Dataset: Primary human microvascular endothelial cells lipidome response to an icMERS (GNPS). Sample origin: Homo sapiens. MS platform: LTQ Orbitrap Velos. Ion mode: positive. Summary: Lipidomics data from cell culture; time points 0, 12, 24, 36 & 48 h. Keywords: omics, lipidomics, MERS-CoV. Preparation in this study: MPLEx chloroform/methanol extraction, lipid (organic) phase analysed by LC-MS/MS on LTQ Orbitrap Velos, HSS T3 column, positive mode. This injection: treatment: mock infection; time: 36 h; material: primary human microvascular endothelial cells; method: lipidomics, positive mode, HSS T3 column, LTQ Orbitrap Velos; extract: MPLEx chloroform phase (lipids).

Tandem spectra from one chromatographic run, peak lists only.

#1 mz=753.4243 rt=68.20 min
+++ [> 33 %]: [697.6135]
++ [8–33 %]: [696.7194 641.5239 379.3362]
+ [≤ 8 %]: [735.7091 361.3312 736.3916 734.7915 698.2314 339.9886 695.6728]

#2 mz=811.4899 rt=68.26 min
+++ [> 33 %]: [437.4667 435.4844 794.2495 417.4384 436.4825]
++ [8–33 %]: [419.4914 342.1358 339.9329]
+ [≤ 8 %]: [341.0293 321.2927 184.2216 792.7291 438.4050 499.3728]

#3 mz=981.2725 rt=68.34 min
+++ [> 33 %]: [221.0836 281.0502 149.0444 341.0164 355.0683 299.0607 225.0424 359.0270 147.0648 282.0505 342.0171]
++ [8–33 %]: [356.0703 357.0654 415.0358]

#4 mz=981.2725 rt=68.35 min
+++ [> 33 %]: [221.0834 281.0501 341.0164 355.0690 149.0443 299.0605 225.0421 359.0276 342.0172 356.0699 282.0500 415.0346]
++ [8–33 %]: [360.0276 147.0652]

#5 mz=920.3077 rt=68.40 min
+++ [> 33 %]: [221.0837 225.0423 149.0444 281.0503]
++ [8–33 %]: [239.0943 299.0608 207.0318 295.1022 147.0652 184.0729 355.0687]
+ [≤ 8 %]: [369.1200 209.0109 550.5896]

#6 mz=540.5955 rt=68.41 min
+++ [> 33 %]: [540.5967]
+ [≤ 8 %]: [521.5841 283.3183 297.3340 232.1690 282.3148 296.3303 522.5873]

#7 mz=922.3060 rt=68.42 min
+++ [> 33 %]: [221.0837 225.0423 552.6058 149.0444 281.0500]
++ [8–33 %]: [184.0727 239.0942 207.0317 299.0606 222.0841 147.0650 223.0808 226.0424 283.0474]

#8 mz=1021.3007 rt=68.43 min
+++ [> 33 %]: [553.6879 497.5038 1003.9807 496.6685 468.5579 469.5147 552.6025 1003.0639 525.5524 524.7034]
++ [8–33 %]: [630.5417 613.5677 960.9867 985.9950]

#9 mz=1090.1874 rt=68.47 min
+++ [> 33 %]: [552.6060 538.5902 553.6091 539.5934]
++ [8–33 %]: [296.3302]
+ [≤ 8 %]: [282.3147 520.5807 534.5962]

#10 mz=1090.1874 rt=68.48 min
+++ [> 33 %]: [538.8885 552.8032]
++ [8–33 %]: [539.6335 553.5389]

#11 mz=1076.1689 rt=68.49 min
+++ [> 33 %]: [552.7683 524.7672]
++ [8–33 %]: [553.5621 525.5720]
+ [≤ 8 %]: [538.7347]

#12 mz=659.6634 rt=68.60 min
+++ [> 33 %]: [641.6716]
++ [8–33 %]: [623.6558 407.3384 365.3090 323.3761 393.3280 449.4058 491.5653 435.3860 575.5684 477.5099 309.2649]
+ [≤ 8 %]: [519.4950 351.2726]

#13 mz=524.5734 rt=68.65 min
+++ [> 33 %]: [507.6593 268.3007]

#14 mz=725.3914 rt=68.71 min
+++ [> 33 %]: [707.7666 706.7718 351.3881]
++ [8–33 %]: [708.4622 365.3250 364.2673 333.4004 669.6281 339.9625]
+ [≤ 8 %]: [627.6298 689.7446 362.3463 361.3535 688.7555]

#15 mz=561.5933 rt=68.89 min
+++ [> 33 %]: [543.5848]
++ [8–33 %]: [339.4026 338.3955 477.5393 435.4779 463.5302 365.3875 165.1607 407.4471 393.4283 505.5383 379.3856 337.3429 491.5591]

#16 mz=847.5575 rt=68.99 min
+++ [> 33 %]: [491.4606 473.4888]
++ [8–33 %]: [662.6861 321.9643 829.8882 830.6271 828.8543]
+ [≤ 8 %]: [184.0961 661.6952 787.7786 591.6130 811.8383]

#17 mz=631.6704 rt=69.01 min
+++ [> 33 %]: [613.6685]
++ [8–33 %]: [612.7646 193.2476]
+ [≤ 8 %]: [614.6255 151.1672 575.5611 595.5599 293.3326 518.6251 435.4364 573.5900 165.1280 179.1445 153.0542]

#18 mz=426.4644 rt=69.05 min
+++ [> 33 %]: [426.4704 339.3828 356.4293]
+ [≤ 8 %]: [340.3897 382.4530 282.3255]

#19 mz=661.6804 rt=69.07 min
+++ [> 33 %]: [643.6642]
++ [8–33 %]: [625.7022]
+ [≤ 8 %]: [605.4727 603.7479 619.6543 585.5816 601.6180 629.6718 577.7097 587.6456 644.7382 521.5333 151.1438 191.1293]

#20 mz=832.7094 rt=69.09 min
+++ [> 33 %]: [184.0378]
++ [8–33 %]: [814.9016]
+ [≤ 8 %]: [815.8207 797.8670]

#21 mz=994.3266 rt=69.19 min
+++ [> 33 %]: [221.0833 225.0422 149.0444 281.0503]
++ [8–33 %]: [207.0316 299.0609 239.0944 222.0833 282.0525 147.0651 226.0436 300.0624 295.1013]
+ [≤ 8 %]: [240.0918]

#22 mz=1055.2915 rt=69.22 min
+++ [> 33 %]: [355.0691 221.0837 281.0500 149.0444 299.0609 341.0166 225.0421 359.0272 356.0692 357.0671]
++ [8–33 %]: [285.0089 239.0942 147.0651 415.0347]

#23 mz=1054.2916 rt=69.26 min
+++ [> 33 %]: [281.0504 355.0690 221.0834 149.0443 341.0171 299.0606 225.0422 356.0696 359.0271]
++ [8–33 %]: [415.0367 285.0087 342.0167 282.0503 239.0938]

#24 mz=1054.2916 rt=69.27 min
+++ [> 33 %]: [281.0501 221.0836 149.0444 299.0608 341.0167 225.0424 285.0088 355.0692 359.0276 266.9982]
++ [8–33 %]: [344.9753 400.9832 147.0652 239.0941]

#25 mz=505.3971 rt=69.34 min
+++ [> 33 %]: [487.5406]
++ [8–33 %]: [488.5318 125.1263 193.1800 403.4006 417.2581]
+ [≤ 8 %]: [281.2579 283.2433 365.4084 361.4093 469.5562 109.1325 127.1713 239.2752]

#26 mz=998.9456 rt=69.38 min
+++ [> 33 %]: [981.0440]
++ [8–33 %]: [982.0020 939.0764 591.6848 941.1918 963.0337]
+ [≤ 8 %]: [942.9966 967.0674 936.0772 669.6633 953.2169 964.0678 747.6983 925.2428]

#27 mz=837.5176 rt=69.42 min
+++ [> 33 %]: [463.4346 445.4731]
++ [8–33 %]: [339.9895 820.6896 819.9854]
+ [≤ 8 %]: [780.8002 781.7076 818.9053 347.3544]

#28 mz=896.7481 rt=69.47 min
+++ [> 33 %]: [879.8373]
++ [8–33 %]: [599.5620 598.5872 577.5830 879.0837 549.5214 467.3929 737.7107 439.3962 600.5809 601.5715 709.7071 597.5372 551.5616]

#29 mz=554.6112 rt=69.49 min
+++ [> 33 %]: [554.6129 297.3339]
++ [8–33 %]: [296.3305 535.5996]
+ [≤ 8 %]: [536.6033 298.3372 301.3284 300.3252]

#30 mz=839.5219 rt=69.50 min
+++ [> 33 %]: [463.4901 465.4724 447.4761 464.4744 445.4758]
++ [8–33 %]: [822.5970 821.8501 792.7197 446.4690 762.4456 654.6681 339.9918 342.0176 820.9943]

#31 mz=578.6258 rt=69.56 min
+++ [> 33 %]: [560.6131 294.3146 324.3621]
++ [8–33 %]: [561.6177]

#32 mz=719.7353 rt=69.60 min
+++ [> 33 %]: [701.7572 702.7207]
++ [8–33 %]: [683.6750 684.7063 663.7988]
+ [≤ 8 %]: [184.0342 659.6655 691.8347 700.7234 578.5897 645.6716 685.7090 643.6411 435.4336]

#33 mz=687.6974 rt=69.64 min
+++ [> 33 %]: [669.7751]
++ [8–33 %]: [651.7429 561.6099 505.5376 463.4991 533.6458 547.5930 603.6788 477.4944 491.5111 421.4108 519.5671]
+ [≤ 8 %]: [435.4371 449.5061]

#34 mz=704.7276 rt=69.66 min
+++ [> 33 %]: [686.7752 687.7433]
++ [8–33 %]: [668.7590]
+ [≤ 8 %]: [669.8250 184.0114 646.7821 672.8035 644.7460 648.7589 658.8505 662.7529 630.8372]

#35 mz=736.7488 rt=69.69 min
+++ [> 33 %]: [673.7687 719.7467 718.8315 701.7340]
++ [8–33 %]: [663.6405 369.4220 341.2245 313.3412 327.2220 323.3569 681.7059 239.2988 467.3701 383.3954]

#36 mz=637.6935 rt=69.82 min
+++ [> 33 %]: [637.6990]
++ [8–33 %]: [591.6248 259.2050]
+ [≤ 8 %]: [301.3284 300.3251 581.2370 357.3929 95.0850 590.6664 620.6699 549.6199 265.0827 207.2486 283.3144]

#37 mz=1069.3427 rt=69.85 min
+++ [> 33 %]: [221.0835 225.0422 149.0443 281.0501 207.0317 239.0943]
++ [8–33 %]: [299.0604 147.0650 222.0847 226.0437 282.0508 300.0605 209.0112 223.0793]

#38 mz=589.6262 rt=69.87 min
+++ [> 33 %]: [571.6414]
++ [8–33 %]: [505.5813 435.4912 151.1692 421.4907 463.4981 477.5433 351.3912 193.2132 393.4334 379.3651 449.4532 165.1579 519.7254]

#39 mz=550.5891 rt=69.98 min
+++ [> 33 %]: [532.6603 533.7224]

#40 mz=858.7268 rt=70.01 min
+++ [> 33 %]: [184.0596]
++ [8–33 %]: [840.8957 841.8078]
+ [≤ 8 %]: [839.9261 620.5721 673.5005 717.8143 822.9133 565.5983 823.9275 800.9518 591.6946 813.0309 543.4988]

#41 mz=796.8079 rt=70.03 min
+++ [> 33 %]: [740.6133 796.8099]
++ [8–33 %]: [778.7852 739.6087 655.6867]
+ [≤ 8 %]: [495.3912 684.5535 695.7639 779.7285 763.5404 184.1516 713.7599 747.6436 761.7026]

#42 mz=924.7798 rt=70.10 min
+++ [> 33 %]: [467.3729 509.3942 748.7142 577.5586 593.5542 737.6859]
++ [8–33 %]: [493.4215 491.4094 765.6663 439.3318 890.7400 747.6779 766.6841 575.5521]

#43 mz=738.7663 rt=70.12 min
+++ [> 33 %]: [720.8234 721.7899 703.7304]
++ [8–33 %]: [673.7906 685.8296 675.9321 719.9861 682.6725 650.9333 655.8566 378.4102 631.6752 439.4926 667.8201]

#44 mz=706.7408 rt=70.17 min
+++ [> 33 %]: [671.7678]
++ [8–33 %]: [689.7800 688.8298 653.7331]
+ [≤ 8 %]: [622.7643 632.8658 167.1249 184.1153]

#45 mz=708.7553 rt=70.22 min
+++ [> 33 %]: [673.6778 691.7599 690.8967]
++ [8–33 %]: [647.6533 655.6982 662.8316 663.7095]
+ [≤ 8 %]: [653.6696 482.5472 623.7687 674.3737 690.0271 645.5763 652.7419]

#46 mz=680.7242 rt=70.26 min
+++ [> 33 %]: [663.7431 662.7870 356.4402 201.1034 661.7944]
++ [8–33 %]: [324.3735 323.3806 624.8267 645.7239 173.0897 357.4320]
+ [≤ 8 %]: [325.3929 627.6932]

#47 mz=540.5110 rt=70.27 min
+++ [> 33 %]: [540.6519]
++ [8–33 %]: [539.9894]

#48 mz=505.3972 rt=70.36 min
+++ [> 33 %]: [487.5483]
++ [8–33 %]: [123.1501 488.5926 449.4496 281.0751 497.4569]
+ [≤ 8 %]: [253.1762 431.2796 137.1641 460.0735 153.1946 319.3593 139.1337 469.5019]

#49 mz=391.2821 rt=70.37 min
+++ [> 33 %]: [148.9893 279.1490 113.1143]
++ [8–33 %]: [167.0623 261.1290]
+ [≤ 8 %]: [373.4174]

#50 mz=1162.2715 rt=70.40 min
+++ [> 33 %]: [581.7173 581.0469 582.4407]
+ [≤ 8 %]: [583.4838]

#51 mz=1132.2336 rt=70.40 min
+++ [> 33 %]: [552.6075 580.6384 581.6415 553.6105]
++ [8–33 %]: [582.6445 554.6135 296.3308]
+ [≤ 8 %]: [297.3342 324.3621 534.5978 562.6281]

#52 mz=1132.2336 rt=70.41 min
+++ [> 33 %]: [580.8307 552.8288 581.5557 553.6174]
+ [≤ 8 %]: [582.5277 554.5822]

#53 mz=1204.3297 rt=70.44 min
+++ [> 33 %]: [429.1202 623.7526 355.0548 624.7448 430.0979 281.0193 431.0602 503.1099 622.7958 341.0209]
++ [8–33 %]: [356.0919 504.1473 505.0973 357.0767]

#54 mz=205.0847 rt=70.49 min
+++ [> 33 %]: [205.1946 205.1219]
++ [8–33 %]: [205.1577 205.0848]

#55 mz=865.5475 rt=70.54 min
+++ [> 33 %]: [491.5040 473.4959]
++ [8–33 %]: [848.6546 339.9596]
+ [≤ 8 %]: [847.9145 847.0355 490.2890 389.3606]

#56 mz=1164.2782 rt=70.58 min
+++ [> 33 %]: [582.7570 581.8558 583.6502]
++ [8–33 %]: [584.6091 580.8638]

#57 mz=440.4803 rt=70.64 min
+++ [> 33 %]: [300.3378 328.3749 356.4193]
+ [≤ 8 %]: [338.4030 384.3650 300.9936 370.4154 282.2918 286.3328 440.4778 314.3154]

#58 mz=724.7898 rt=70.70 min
+++ [> 33 %]: [706.8110]
++ [8–33 %]: [689.7906 688.8096 724.7815]
+ [≤ 8 %]: [707.7987 364.2610 669.7566]

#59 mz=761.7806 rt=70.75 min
+++ [> 33 %]: [184.0728]
++ [8–33 %]: [185.0763]
+ [≤ 8 %]: [124.9994]

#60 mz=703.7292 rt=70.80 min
+++ [> 33 %]: [685.7750]
++ [8–33 %]: [667.8233 645.8502 184.1306 686.8028]
+ [≤ 8 %]: [661.7696 653.7621 671.8063 643.8500 647.7264 619.7733 605.7014 629.7625]

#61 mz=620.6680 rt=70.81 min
+++ [> 33 %]: [603.7056 602.7748 352.3756]
++ [8–33 %]: [382.4498 282.3473 585.7740 578.7576 340.4123 584.6877 310.3556 300.3626 200.2133]
+ [≤ 8 %]: [576.7541 601.8676]

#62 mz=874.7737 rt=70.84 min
+++ [> 33 %]: [857.8531]
++ [8–33 %]: [577.5594 601.5693 576.5815 600.5845 575.6089 857.2065]
+ [≤ 8 %]: [839.8590 599.5785 574.5640 578.5679 579.5908 603.5995 602.5627]

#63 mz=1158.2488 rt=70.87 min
+++ [> 33 %]: [578.6299 580.6479 606.6940]
++ [8–33 %]: [552.6183]
+ [≤ 8 %]: [581.4805 1140.2639 579.4390]

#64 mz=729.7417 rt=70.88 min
+++ [> 33 %]: [711.7761]
++ [8–33 %]: [693.7689 463.4167 645.6378 505.5511 491.4761 477.4824]
+ [≤ 8 %]: [519.5994 561.5579 421.4072 407.3538 589.5660 547.5812 435.4053]

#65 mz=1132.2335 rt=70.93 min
+++ [> 33 %]: [581.6406 553.6096 552.6064 580.6371]
++ [8–33 %]: [582.6437 554.6124 296.3302]
+ [≤ 8 %]: [297.3339 324.3615 563.6310 562.6266]

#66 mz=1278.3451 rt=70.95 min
+++ [> 33 %]: [355.0628 429.0478 430.0500 503.0148 356.0898 280.9971 431.1209 341.0224 357.0151]
++ [8–33 %]: [504.1199 505.1372 282.0529 283.0340 324.9496]

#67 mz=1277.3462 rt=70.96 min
+++ [> 33 %]: [355.0326 429.0909 430.0912 503.0685 356.0498 281.0234]
++ [8–33 %]: [340.9762 504.0884 282.1073 325.0140 342.1448 1260.3563]
+ [≤ 8 %]: [267.0184 415.0947]

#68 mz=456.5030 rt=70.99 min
+++ [> 33 %]: [301.3284 302.3318]
++ [8–33 %]: [300.3253]
+ [≤ 8 %]: [456.4968 340.3854 311.3499]

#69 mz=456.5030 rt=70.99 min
+++ [> 33 %]: [302.3438]
+ [≤ 8 %]: [302.9813]

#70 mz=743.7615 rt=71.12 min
+++ [> 33 %]: [725.8231]
++ [8–33 %]: [707.8433]
+ [≤ 8 %]: [365.3964 685.8003 351.3308 309.2499 449.3945 393.3581 477.5195 337.2742 281.2512 491.4716 687.8129 407.4057]

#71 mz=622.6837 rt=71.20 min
+++ [> 33 %]: [356.3953 300.3358 605.6538]
++ [8–33 %]: [604.6338 282.3258 354.3569 298.3362]
+ [≤ 8 %]: [323.3091 267.2984 426.4127 357.3395 328.3623 310.3631 366.4131]

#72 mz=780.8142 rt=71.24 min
+++ [> 33 %]: [762.8929 763.7908 745.8796 392.3317 715.7949 727.9490]
++ [8–33 %]: [509.4777 673.8132 697.9269 692.8672 762.0644 717.9733 729.8351 724.7358]

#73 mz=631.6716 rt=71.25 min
+++ [> 33 %]: [613.6793]
++ [8–33 %]: [193.1530 151.0976 519.4836 547.5361 505.5072 393.4180 421.3980 449.5265 491.4876 612.7764 379.3431 561.5309 435.4559]

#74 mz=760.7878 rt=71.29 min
+++ [> 33 %]: [743.7894 742.8317 184.0211]
++ [8–33 %]: [725.7610 704.7336]
+ [≤ 8 %]: [724.7278 741.7879 702.8699 728.8526 617.7303 700.9839]

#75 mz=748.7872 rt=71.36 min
+++ [> 33 %]: [713.8188]
++ [8–33 %]: [731.8528 695.8409 730.9387]
+ [≤ 8 %]: [674.9031]

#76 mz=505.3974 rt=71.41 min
+++ [> 33 %]: [393.4453 151.1373 379.4603 137.1398 123.1039 235.2375 193.2081 463.5022 125.1264 488.4886 435.4897 469.5215 449.2459]
++ [8–33 %]: [403.4500]

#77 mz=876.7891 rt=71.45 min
+++ [> 33 %]: [577.5748 859.8505 576.6331 603.6066 602.6058 605.5948 579.5469 578.5562 604.6361]
++ [8–33 %]: [575.6753 601.5941 841.8555 859.1127]
+ [≤ 8 %]: [549.6110]

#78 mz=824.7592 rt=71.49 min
+++ [> 33 %]: [551.5688 579.5706 550.5369 553.5391 552.5632 525.5123 524.5423]
++ [8–33 %]: [578.5618 523.5320 549.5586 495.4776 806.8965 807.9123 577.5499]

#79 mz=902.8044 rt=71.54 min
+++ [> 33 %]: [603.5654 885.8629 602.6013 604.5764 605.5560]
++ [8–33 %]: [601.6429 885.0375 867.8531]
+ [≤ 8 %]: [631.6026]

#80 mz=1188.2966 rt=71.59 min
+++ [> 33 %]: [608.7604 580.7370]
++ [8–33 %]: [609.5837 581.6092]
+ [≤ 8 %]: [594.7396]

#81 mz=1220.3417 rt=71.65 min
+++ [> 33 %]: [610.7442 611.6051 609.9150]
++ [8–33 %]: [612.5811 609.0026]

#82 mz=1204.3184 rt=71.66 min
+++ [> 33 %]: [609.7081 595.7042 610.6788 608.7357 594.7175 596.6843]

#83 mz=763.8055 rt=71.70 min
+++ [> 33 %]: [746.7632]
++ [8–33 %]: [728.7797 745.9142]
+ [≤ 8 %]: [727.8752 744.9217 578.6447 326.3610 311.2877 283.2932 184.1091 325.3000 367.3176 438.3813 339.3333]

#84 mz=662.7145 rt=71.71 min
+++ [> 33 %]: [340.3827]
++ [8–33 %]: [645.7143 284.2915 644.7400 356.4141]
+ [≤ 8 %]: [607.5965 312.3036]

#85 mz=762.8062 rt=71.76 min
+++ [> 33 %]: [184.0728]
+ [≤ 8 %]: [185.0768 744.7946 727.7594 352.8853 115.8990 752.3812 441.0963 125.9842 438.6721 716.1799 183.8658 281.2348 208.0312]

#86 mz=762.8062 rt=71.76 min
+++ [> 33 %]: [745.9023 745.2711 727.8581]
++ [8–33 %]: [744.1730]
+ [≤ 8 %]: [709.8898 367.4326 184.1124 577.7211 381.4122 395.3643 283.2640 535.6601 353.4235 437.5095]

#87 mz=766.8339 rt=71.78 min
+++ [> 33 %]: [748.8634]
++ [8–33 %]: [731.7867 730.7963 749.7815 766.8422]
+ [≤ 8 %]: [747.9525 711.6124]

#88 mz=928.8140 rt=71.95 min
+++ [> 33 %]: [911.8430]
++ [8–33 %]: [605.5894 604.5906 629.5595 628.5771 578.5554 911.1589 627.5771 655.6174 579.5576 603.5807]
+ [≤ 8 %]: [654.6682 893.9296 607.5999]

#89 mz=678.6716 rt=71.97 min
+++ [> 33 %]: [338.4105 323.3398]
++ [8–33 %]: [661.7402 660.7433 426.4289 356.3922]
+ [≤ 8 %]: [339.4204 354.4144 300.3584 398.3901]

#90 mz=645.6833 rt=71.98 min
+++ [> 33 %]: [627.6651]
++ [8–33 %]: [351.3981 393.4225 491.5236 449.4425 561.5854 407.4288 505.6027 379.4248 421.4392 589.7168 165.1412 435.4966 337.3960]

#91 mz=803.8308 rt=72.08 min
+++ [> 33 %]: [786.8930 785.9222]
++ [8–33 %]: [768.9658]
+ [≤ 8 %]: [538.7036 767.9822 267.2871 785.1035 747.8734 184.1219 743.9358 536.5428]
